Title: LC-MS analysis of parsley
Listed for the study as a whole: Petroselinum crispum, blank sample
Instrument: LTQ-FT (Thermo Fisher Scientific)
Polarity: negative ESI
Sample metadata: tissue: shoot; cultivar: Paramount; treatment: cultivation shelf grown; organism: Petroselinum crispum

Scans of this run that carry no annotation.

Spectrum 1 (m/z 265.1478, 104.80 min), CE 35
mass	INTENSITY
79.9115	100
163.9780	18
222.0680	35
249.0083	6

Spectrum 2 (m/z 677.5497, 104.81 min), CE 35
mass	INTENSITY
266.3206	16
269.2776	11
364.3701	13
381.1157	13
547.4127	11
589.3795	11
593.1746	32
602.9825	14
612.9088	11
615.6678	25
623.4599	20
633.4100	100
634.0877	40
648.6339	16
658.9045	25
659.5956	19
660.2604	15
663.6320	11

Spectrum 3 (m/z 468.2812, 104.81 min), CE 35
mass	INTENSITY
358.1800	2
381.8015	5
387.4710	3
390.3044	2
397.1175	3
426.1970	100
433.8981	3
441.7967	3
451.4566	58
452.2951	27
453.4930	7
454.4262	6
455.0671	2

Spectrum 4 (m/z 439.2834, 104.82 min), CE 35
mass	INTENSITY
136.9618	8
173.1284	19
198.8222	11
231.1116	15
297.1458	15
327.1278	33
343.2819	12
353.3221	17
355.3561	15
365.1061	17
373.2918	9
381.4211	33
397.2956	100
403.4478	9
405.3172	46
413.4688	8
422.6614	82
426.3676	9

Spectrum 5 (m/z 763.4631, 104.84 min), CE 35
mass	INTENSITY
249.2603	100
252.9856	2
411.3113	3
485.0564	26
509.3751	2
617.6343	2
703.8121	2
709.4720	4
717.2013	62
745.0344	5
745.8713	7
747.5863	3

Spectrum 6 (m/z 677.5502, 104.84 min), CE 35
mass	INTENSITY
323.2654	24
426.9720	20
550.9341	17
563.8057	21
573.4719	15
598.4216	15
605.3068	17
613.3677	23
615.6838	37
623.4512	49
631.5711	51
633.1556	100
633.9144	22
635.0026	25
641.5914	30
645.5027	22
649.8520	31
659.4633	94

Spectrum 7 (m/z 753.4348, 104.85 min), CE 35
mass	INTENSITY
249.1440	14
280.9400	25
401.2026	27
467.2798	33
468.1563	33
548.6118	15
593.1423	16
607.6689	16
669.1578	58
683.9489	16
693.3690	29
695.6880	100
699.8547	25
706.8041	18
716.7351	32
717.9864	56
721.6875	22
735.0876	15

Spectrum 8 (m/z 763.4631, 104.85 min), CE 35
mass	INTENSITY
234.9456	3
249.2987	100
250.3165	71
344.9401	3
432.6668	3
485.0990	12
486.1700	9
638.0490	3
675.8323	2
701.4175	7
705.7567	4
710.7304	5
716.8727	14
718.1109	98
728.3184	6
745.7917	17
746.5413	5
748.9471	3

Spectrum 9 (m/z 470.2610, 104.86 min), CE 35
mass	INTENSITY
187.9205	4
223.1310	8
232.1833	5
265.2311	12
303.3043	5
315.0879	5
325.9855	12
394.2422	7
396.3958	4
416.4086	4
425.4117	26
426.2956	100
433.3197	12
441.4995	4
451.3332	65
452.3573	35
454.6639	6
455.7662	7

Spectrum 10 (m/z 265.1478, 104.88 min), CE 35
mass	INTENSITY
96.8505	100

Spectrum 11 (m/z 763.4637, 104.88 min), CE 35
mass	INTENSITY
249.1926	100
485.0012	17
717.0940	56
745.8098	3

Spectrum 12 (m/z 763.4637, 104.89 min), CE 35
mass	INTENSITY
249.2204	100
250.2772	35
253.1350	2
485.1425	16
486.1809	8
706.0668	3
710.4554	3
717.0308	33
718.1580	56
728.3772	4
745.6052	4
746.2560	2
748.9491	3

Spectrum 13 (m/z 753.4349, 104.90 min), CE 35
mass	INTENSITY
265.1481	27
355.4007	29
389.1424	44
443.4987	27
468.1895	31
633.9230	36
679.4675	32
683.9173	33
685.7056	55
691.7601	28
693.5828	54
699.6014	100
707.2854	99
709.6460	41
716.5715	72
717.3283	30
721.5136	53
734.5183	57

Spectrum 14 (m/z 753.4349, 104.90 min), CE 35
mass	INTENSITY
249.1893	54
309.2224	45
337.2648	39
354.9135	62
369.1755	34
441.1667	33
453.8467	30
500.7181	70
549.8155	35
583.6401	30
606.3621	45
638.4402	39
660.1903	27
700.6740	100
710.2663	72
721.6807	47
722.7242	70
736.6371	66

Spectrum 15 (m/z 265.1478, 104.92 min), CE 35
mass	INTENSITY
96.8734	100

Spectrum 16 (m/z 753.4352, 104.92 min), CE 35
mass	INTENSITY
325.3741	53
339.4176	53
370.2109	48
447.6901	56
528.3136	49
541.0018	54
560.0502	69
605.6965	60
619.9883	57
661.4715	80
692.5983	62
699.5861	77
707.9869	88
710.0339	68
711.0201	91
716.8145	68
722.5555	100
740.0148	89

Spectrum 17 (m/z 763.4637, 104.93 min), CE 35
mass	INTENSITY
249.1956	64
250.3003	44
251.2972	24
486.0579	18
487.3892	6
513.2249	5
660.5169	4
665.5961	6
689.5757	9
697.2128	9
718.0881	15
719.0590	100
719.7149	5
721.4134	6
729.0862	6
746.7713	12
747.6127	11
751.6656	6

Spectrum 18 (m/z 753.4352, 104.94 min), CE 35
mass	INTENSITY
277.6932	4
309.1955	3
312.2521	8
389.4128	6
425.1954	6
443.3021	9
499.4263	5
581.8430	4
621.3220	3
676.9917	3
680.0478	3
697.5571	7
699.2265	10
701.0787	5
701.7043	100
711.2823	3
723.4753	26
737.0245	3

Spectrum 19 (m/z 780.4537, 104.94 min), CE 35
mass	INTENSITY
333.1130	6
468.3008	13
495.3273	9
559.5123	7
586.4313	10
641.4655	5
672.2655	8
684.0389	7
685.6218	7
703.9184	5
712.2861	10
722.7448	6
735.7057	21
736.3159	6
737.5441	6
761.6340	100
762.5722	30
763.3238	20

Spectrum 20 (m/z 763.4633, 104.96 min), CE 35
mass	INTENSITY
249.1749	89
250.1719	52
251.1323	19
399.1082	7
485.3967	6
486.3077	32
487.1169	12
513.0894	9
519.9457	6
533.1753	6
681.0471	6
693.9041	6
708.9653	6
717.3535	16
718.4579	38
719.2097	100
728.0450	7
747.9250	15

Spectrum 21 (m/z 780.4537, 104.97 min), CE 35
mass	INTENSITY
345.2091	8
641.5043	8
652.4791	7
685.8797	12
688.9290	14
695.3091	9
706.4275	19
707.6097	8
714.7488	6
719.7535	6
732.7226	8
734.6763	10
736.7560	10
744.4238	8
761.6998	97
762.5921	100
763.4122	7
771.9444	15

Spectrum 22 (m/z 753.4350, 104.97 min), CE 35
mass	INTENSITY
385.4601	2
397.3943	2
443.4539	8
455.6649	4
481.3649	3
509.1428	2
529.5706	4
554.7890	2
697.5493	3
701.6539	100
711.5287	9
712.6072	3
718.5267	2
723.4642	7

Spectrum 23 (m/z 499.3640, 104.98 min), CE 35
mass	INTENSITY
169.0820	2
187.1050	18
243.1320	35
255.2984	100
261.2534	63
481.5457	3

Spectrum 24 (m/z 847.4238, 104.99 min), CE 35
mass	INTENSITY
458.3886	20
547.4128	25
633.4124	16
669.2789	15
692.7153	17
721.8047	17
757.2668	27
770.1248	22
774.4660	16
779.4365	31
800.6392	19
801.8790	23
802.6894	100
808.6567	18
814.4651	16
828.7369	66
829.3970	42
830.0775	16

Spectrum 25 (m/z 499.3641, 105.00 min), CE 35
mass	INTENSITY
169.0417	2
187.0882	19
243.2437	33
255.2648	100
261.1765	61
437.4808	2

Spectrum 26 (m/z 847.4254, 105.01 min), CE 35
mass	INTENSITY
325.3552	10
452.1545	9
501.3292	7
569.3265	10
667.8293	38
709.5718	8
750.4879	7
771.8533	10
773.9335	12
791.2846	9
797.5276	10
802.6478	100
803.6537	22
804.8891	7
814.4970	8
828.3918	39
829.1031	36
829.7222	17

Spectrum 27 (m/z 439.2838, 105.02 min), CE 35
mass	INTENSITY
223.0415	6
237.1579	7
239.2652	2
274.0572	4
332.9958	3
349.1675	11
355.3405	6
361.2653	5
366.9853	8
371.3597	8
393.3510	39
401.2350	16
403.3703	8
409.1555	5
413.3230	4
421.3309	100
422.0111	15
424.1143	15

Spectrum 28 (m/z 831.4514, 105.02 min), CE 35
mass	INTENSITY
357.4158	13
651.2221	12
679.7233	15
685.6061	100
697.5367	22
732.5745	16
769.9908	38
775.6666	20
776.5630	18
777.4681	57
784.5210	40
787.5786	85
792.3613	13
813.8554	17
814.5203	45
815.3178	21
816.1347	37
816.8326	13

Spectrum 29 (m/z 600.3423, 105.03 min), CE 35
mass	INTENSITY
234.2412	13
267.1813	16
273.0828	16
300.2514	12
356.3152	18
388.1736	18
399.3154	12
486.2001	16
499.7045	9
522.3766	35
532.6259	11
556.3290	41
563.6934	18
564.4876	43
581.5297	49
582.4533	100
583.7800	21
585.5192	20

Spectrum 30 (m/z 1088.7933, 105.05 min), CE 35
mass	INTENSITY
712.8409	7
713.8693	5
758.5617	33
759.7722	7
1043.1501	60
1043.7655	100

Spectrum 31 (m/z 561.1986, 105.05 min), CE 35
mass	INTENSITY
515.2252	100

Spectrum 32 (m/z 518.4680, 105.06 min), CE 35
mass	INTENSITY
472.2520	88
475.5483	33
501.6868	100
503.6559	33

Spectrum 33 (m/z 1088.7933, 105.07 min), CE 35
mass	INTENSITY
758.4769	5
759.4687	16
760.4059	23
1043.7859	28
1044.7688	100
1060.5917	3

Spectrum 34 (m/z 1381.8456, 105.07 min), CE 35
mass	INTENSITY
766.8665	100
1141.6907	50

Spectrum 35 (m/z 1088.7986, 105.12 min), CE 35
mass	INTENSITY
1043.5206	100

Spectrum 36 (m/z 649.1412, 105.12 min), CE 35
mass	INTENSITY
605.2800	100

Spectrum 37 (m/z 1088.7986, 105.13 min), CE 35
mass	INTENSITY
426.0539	27
917.0959	100

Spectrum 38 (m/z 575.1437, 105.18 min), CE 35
mass	INTENSITY
457.1793	3
487.0804	2
501.0881	19
519.1379	4
531.0948	100

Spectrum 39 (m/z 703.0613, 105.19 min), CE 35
mass	INTENSITY
617.1089	100
634.9744	9
659.0026	21
660.0576	2
680.1580	3
681.1319	2

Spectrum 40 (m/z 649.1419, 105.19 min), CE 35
mass	INTENSITY
502.0643	5
503.3568	5
529.1857	4
534.1985	3
547.9941	8
561.0187	3
575.2729	3
583.6413	3
602.4238	3
603.3022	7
605.1733	100
612.6003	10
616.9475	4
625.7578	8
626.5041	5
631.2755	8
634.4639	4
635.7680	4

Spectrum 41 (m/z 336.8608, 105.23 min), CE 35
mass	INTENSITY
146.9551	13
190.8837	100
262.9273	8
292.8049	58

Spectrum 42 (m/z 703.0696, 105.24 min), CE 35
mass	INTENSITY
556.8486	2
616.0147	2
617.1030	100
635.1072	13
658.5038	6
659.1068	19

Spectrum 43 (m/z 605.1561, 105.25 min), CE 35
mass	INTENSITY
269.0508	98
270.1086	100
271.1024	17
311.0717	4
312.0505	5
443.3911	2
444.2092	8
456.2139	3
473.4454	21
474.2306	42
475.3304	15
545.3553	4
546.2656	23
547.3206	8
563.5656	18
564.3016	43
565.2661	22
588.9089	2

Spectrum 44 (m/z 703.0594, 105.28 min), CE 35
mass	INTENSITY
556.8237	2
617.1158	100
634.9630	11
658.4474	5
659.1633	23

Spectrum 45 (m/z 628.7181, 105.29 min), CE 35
mass	INTENSITY
336.8520	22
482.6537	100
497.8370	4
512.8082	2
538.0423	3
538.8671	4
540.6620	3
554.6574	5
573.9363	2
582.0729	5
583.3004	5
584.2396	4
585.0838	4
605.0734	5
605.9780	2
609.8774	6
610.8520	3
619.4811	7

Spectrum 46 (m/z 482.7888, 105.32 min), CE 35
mass	INTENSITY
190.9449	7
336.1628	7
336.8389	100
403.2924	3
409.0765	6
436.0261	3
437.1649	9
438.0661	9
438.9498	17
445.9727	2
460.3549	3
473.1219	3

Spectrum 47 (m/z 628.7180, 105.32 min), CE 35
mass	INTENSITY
336.3656	29
337.0187	100
496.6633	36
528.2925	48
538.8079	100
554.0632	46
557.9437	24
582.5585	65
583.7206	94
584.6157	78
585.3817	49
591.1044	35
592.2308	48
601.6266	46
605.9361	35
607.4421	26
610.7796	31
620.3107	25

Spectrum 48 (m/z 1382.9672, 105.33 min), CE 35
mass	INTENSITY
907.9738	14
1023.7202	12
1170.4727	68
1205.7711	10
1230.0881	10
1236.6313	13
1252.1870	34
1264.0620	100
1279.5854	8
1291.7682	32
1308.1143	17
1336.2206	44
1338.1838	22
1362.2871	34
1364.1915	14
1365.0780	21

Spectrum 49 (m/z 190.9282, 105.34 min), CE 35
mass	INTENSITY
146.8338	100

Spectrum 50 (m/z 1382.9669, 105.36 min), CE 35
mass	INTENSITY
669.9448	25
671.5446	14
1070.2682	20
1205.8613	27
1232.5060	22
1236.5514	76
1247.3860	5
1292.7972	22
1363.0088	39
1364.0923	100

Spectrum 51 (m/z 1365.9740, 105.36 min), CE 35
mass	INTENSITY
497.2423	13
790.1770	26
935.1903	19
992.2000	21
1044.3623	31
1228.0526	100
1259.9224	78
1261.3732	63
1273.0208	42
1275.3043	29
1308.5007	36
1345.8901	71
1346.9592	67

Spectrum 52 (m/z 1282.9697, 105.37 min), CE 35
mass	INTENSITY
665.8014	59
880.9725	42
932.1880	50
1031.8572	19
1067.4652	11
1092.7655	13
1137.5027	100
1192.5103	21
1194.5334	31
1202.5398	92
1236.4993	47
1255.3914	45
1263.8800	46

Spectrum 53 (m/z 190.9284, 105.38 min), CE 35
mass	INTENSITY
146.8775	100

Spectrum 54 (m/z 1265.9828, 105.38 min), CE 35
mass	INTENSITY
429.4024	7
658.3665	10
724.2448	5
975.4006	26
1006.1113	20
1105.9327	100
1108.0269	13
1112.3624	7
1117.3005	15
1129.4854	10
1142.7290	5
1181.3469	6
1190.0229	6
1219.0808	7
1220.1991	8
1221.1567	22
1246.0181	78
1247.2888	11

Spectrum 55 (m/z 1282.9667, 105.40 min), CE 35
mass	INTENSITY
850.3022	88
1012.1276	21
1026.5385	50
1031.3303	100
1034.2103	17
1052.1277	15
1064.6553	29
1073.4124	33
1134.3667	14
1136.1147	41
1151.7507	12
1208.1644	14
1213.5164	14
1216.3213	13
1256.2676	16
1264.3267	34
1269.2533	21

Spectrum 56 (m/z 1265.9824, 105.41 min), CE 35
mass	INTENSITY
634.0092	3
672.0336	4
893.2910	4
995.1118	9
1006.2104	15
1105.9596	100
1108.3044	2
1113.9285	2
1118.4889	6
1119.3334	7
1135.5259	4
1165.5868	4
1173.2850	6
1191.1342	3
1211.5408	5
1223.9404	11
1245.5674	16

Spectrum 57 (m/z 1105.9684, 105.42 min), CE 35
mass	INTENSITY
744.0041	3
776.1805	2
844.0055	2
893.9209	3
1065.9822	6
1086.0967	100

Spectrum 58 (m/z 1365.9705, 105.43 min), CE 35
mass	INTENSITY
532.5997	26
543.8472	68
799.0708	25
853.3671	44
877.2003	57
983.3689	28
1064.6282	100
1070.4250	38
1073.7179	71
1205.9082	85
1232.6887	63
1346.5645	16
1347.3638	66
1348.1504	12

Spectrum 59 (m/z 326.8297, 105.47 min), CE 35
mass	INTENSITY
136.8594	9
180.9021	100
182.7906	5
184.9711	2
253.0344	4
254.8221	6
265.2109	3
280.7707	8
282.7401	47
294.7194	4
296.8327	6
308.0977	9
309.1971	12

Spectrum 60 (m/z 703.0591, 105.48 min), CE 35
mass	INTENSITY
592.0337	5
613.6743	14
614.6924	6
617.2319	58
618.1989	100
624.4738	10
634.5214	13
635.4801	11
636.3508	5
657.9317	16
658.7592	11
660.0865	50
668.7591	5
675.0745	6
676.1530	5
685.4313	8
686.4175	5
690.8337	5

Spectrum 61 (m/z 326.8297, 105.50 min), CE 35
mass	INTENSITY
180.8849	100
182.9287	6
184.0588	6
185.1390	3
225.0543	3
238.8898	2
252.9723	9
281.0553	5
282.8949	38
284.1053	3
295.0806	5
308.3007	6
309.2162	17

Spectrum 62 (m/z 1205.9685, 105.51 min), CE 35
mass	INTENSITY
743.9777	4
844.1639	3
894.0601	5
974.1586	3
975.9286	3
994.0878	5
1059.6019	2
1166.1104	2
1186.0162	100
1186.6958	2

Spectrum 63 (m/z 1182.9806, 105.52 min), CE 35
mass	INTENSITY
840.4457	38
925.2939	36
952.5647	46
1005.5754	100
1006.1919	86
1009.0607	88
1014.0911	51
1031.9194	38
1047.3623	31
1092.5089	59
1117.0558	76
1119.2747	78
1120.4279	43
1138.4255	44
1143.7478	56
1146.1813	46
1163.0591	35
1164.5364	33

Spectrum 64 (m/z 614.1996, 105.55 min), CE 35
mass	INTENSITY
523.5691	78
524.7972	35
525.6138	31
534.1028	33
540.5146	46
541.5694	64
552.8060	31
556.1612	57
567.7964	60
568.7921	81
569.7504	100
575.8849	27
583.3090	44
586.5666	36
596.6512	50
599.8567	34
604.4830	30
605.4756	27

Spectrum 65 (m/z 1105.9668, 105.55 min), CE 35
mass	INTENSITY
743.9759	4
894.0894	4
1066.0073	3
1066.9473	2
1085.9943	100
1087.0458	3

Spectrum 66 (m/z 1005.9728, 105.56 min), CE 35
mass	INTENSITY
643.9366	2
743.9719	3
776.1033	2
793.8832	4
876.0516	3
959.9980	5
961.4429	3
986.0542	100
987.3777	5

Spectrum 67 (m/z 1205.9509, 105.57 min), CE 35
mass	INTENSITY
744.0189	4
876.2227	3
894.0442	2
994.0425	7
1059.4950	3
1166.0486	4
1185.9807	100

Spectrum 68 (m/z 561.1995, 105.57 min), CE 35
mass	INTENSITY
455.4340	18
470.9128	32
473.5564	29
486.8838	28
487.7932	21
494.0016	21
498.8459	24
499.7732	27
501.8464	21
514.9395	41
515.8104	14
516.8703	100
517.8165	16
542.7633	27
543.6459	53
545.8627	18
547.5627	18
552.2263	31

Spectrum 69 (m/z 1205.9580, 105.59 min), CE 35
mass	INTENSITY
644.0140	4
843.9994	2
976.2111	2
993.9714	7
1164.4089	2
1166.0693	6
1186.0278	100

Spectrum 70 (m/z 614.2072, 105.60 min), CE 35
mass	INTENSITY
326.3729	28
470.9135	20
484.8105	23
523.7694	44
533.1091	18
540.5194	37
542.5276	53
552.0411	34
563.5781	19
566.4217	38
567.8238	45
568.6177	30
569.6589	70
570.8329	100
574.0065	24
591.1545	43
595.6967	22
600.9962	25

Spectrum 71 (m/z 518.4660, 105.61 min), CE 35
mass	INTENSITY
253.2055	13
386.2021	11
401.3634	20
427.0161	11
428.1835	57
429.3509	13
430.6811	16
443.3752	11
444.1795	43
450.7761	11
457.0510	15
472.9387	33
474.3590	100
475.2165	79
491.0491	18
495.7081	22
500.3555	44
504.5840	11

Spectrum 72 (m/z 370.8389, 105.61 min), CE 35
mass	INTENSITY
282.9059	2
324.9515	100
326.0979	6
326.7737	11
327.3954	10
329.3412	3
338.8802	3
340.9325	2
351.4172	3
353.3294	4

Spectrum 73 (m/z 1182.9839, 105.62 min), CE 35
mass	INTENSITY
514.1828	42
641.6404	54
782.9147	48
946.6063	38
950.2928	25
951.1345	53
972.3472	100
998.7958	29
1006.1305	73
1036.4877	47
1079.6729	27
1100.1615	78
1120.8425	50
1136.3833	38
1143.9066	53
1146.6005	26
1163.0430	47
1163.8501	100

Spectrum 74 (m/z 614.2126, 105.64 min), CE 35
mass	INTENSITY
468.9285	12
482.0504	12
505.2433	14
507.7361	13
523.7302	31
527.2023	11
528.4787	16
540.6516	33
555.4799	16
556.9163	17
566.7187	14
567.7009	25
568.5758	26
569.8013	70
570.6104	100
578.4360	15
595.6022	25
596.5154	33
